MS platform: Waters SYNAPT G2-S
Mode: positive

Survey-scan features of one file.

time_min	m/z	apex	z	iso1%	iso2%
14.44	949.701	3.4e2	-	-	-
14.44	881.674	3.1e2	-	-	-
14.44	975.715	2.5e2	-	-	-
14.44	640.596	2.3e2	-	-	-
14.44	443.354	4.9e2	-	-	-
14.44	953.732	3.9e2	-	-	-
14.44	325.234	3.0e2	-	-	-
14.44	217.127	2.7e2	-	-	-
14.44	939.665	2.3e2	-	-	-
14.44	195.147	2.2e2	-	-	-
14.45	605.613	4.9e2	-	-	-
14.45	944.710	4.6e2	-	-	-
14.45	928.730	4.5e2	-	-	-
14.45	606.562	4.2e2	-	-	-
14.45	885.693	2.5e2	-	-	-
14.45	945.777	2.4e2	-	-	-
14.45	780.681	2.2e2	-	-	-
14.45	930.702	3.6e2	-	-	-
14.45	814.599	2.5e2	-	-	-
14.45	617.527	2.3e2	-	-	-
14.45	927.687	5.1e2	1	74	-
14.45	925.682	4.9e2	-	-	-
14.45	817.595	3.2e2	-	-	-
14.45	799.560	2.6e2	-	-	-
14.46	955.743	4.1e2	-	-	-
14.46	701.531	3.1e2	-	-	-
14.46	204.110	2.6e2	-	-	-
14.46	368.446	2.2e2	-	-	-
14.46	787.573	3.9e2	-	-	-
14.46	663.455	3.4e2	-	-	-
14.46	761.580	2.4e2	-	-	-
14.47	270.303	3.9e2	-	-	-
14.47	959.706	3.5e2	-	-	-
14.47	339.250	3.4e2	-	-	-
14.47	672.529	3.4e2	-	-	-
14.47	930.713	2.9e2	-	-	-
14.47	859.560	2.8e2	-	-	-
14.47	780.669	2.4e2	-	-	-
14.48	941.698	3.0e2	-	-	-
14.48	993.735	2.3e2	-	-	-
14.48	792.672	3.4e2	-	-	-
14.48	241.260	2.5e2	-	-	-
14.48	955.707	3.6e2	-	-	-
14.48	912.729	3.1e2	-	-	-
14.48	421.358	3.0e2	-	-	-
14.49	628.505	2.4e2	-	-	-
14.49	615.499	2.4e2	-	-	-
14.49	280.121	5.0e2	-	-	-
14.49	577.530	4.5e2	-	-	-
14.49	928.717	3.7e2	-	-	-
14.49	409.301	2.4e2	-	-	-
14.49	798.631	2.4e2	-	-	-
14.49	929.740	4.9e2	-	-	-
14.49	381.270	4.2e2	-	-	-
14.49	1026.300	2.8e2	-	-	-
14.49	743.944	2.4e2	-	-	-
14.49	217.129	2.2e2	-	-	-
14.50	263.005	3.2e2	-	-	-
14.50	973.687	2.4e2	-	-	-
14.50	111.114	4.9e2	-	-	-
14.50	157.999	3.7e2	-	-	-
14.50	393.327	3.7e2	-	-	-
14.50	124.047	3.1e2	-	-	-
14.51	521.655	5.1e2	-	-	-
14.51	139.146	4.6e2	-	-	-
14.51	951.703	2.8e2	-	-	-
14.51	383.352	3.8e2	-	-	-
14.51	170.153	4.9e2	-	-	-
14.51	395.292	3.5e2	-	-	-
14.53	268.287	3.6e2	-	-	-
14.54	1026.309	4.8e2	-	-	-
14.54	365.124	4.2e2	-	-	-
14.54	1020.360	3.2e2	-	-	-
14.54	136.945	2.6e2	-	-	-
14.54	194.141	3.9e2	-	-	-
14.55	418.596	5.5e2	-	-	-
14.55	381.105	4.1e2	-	-	-
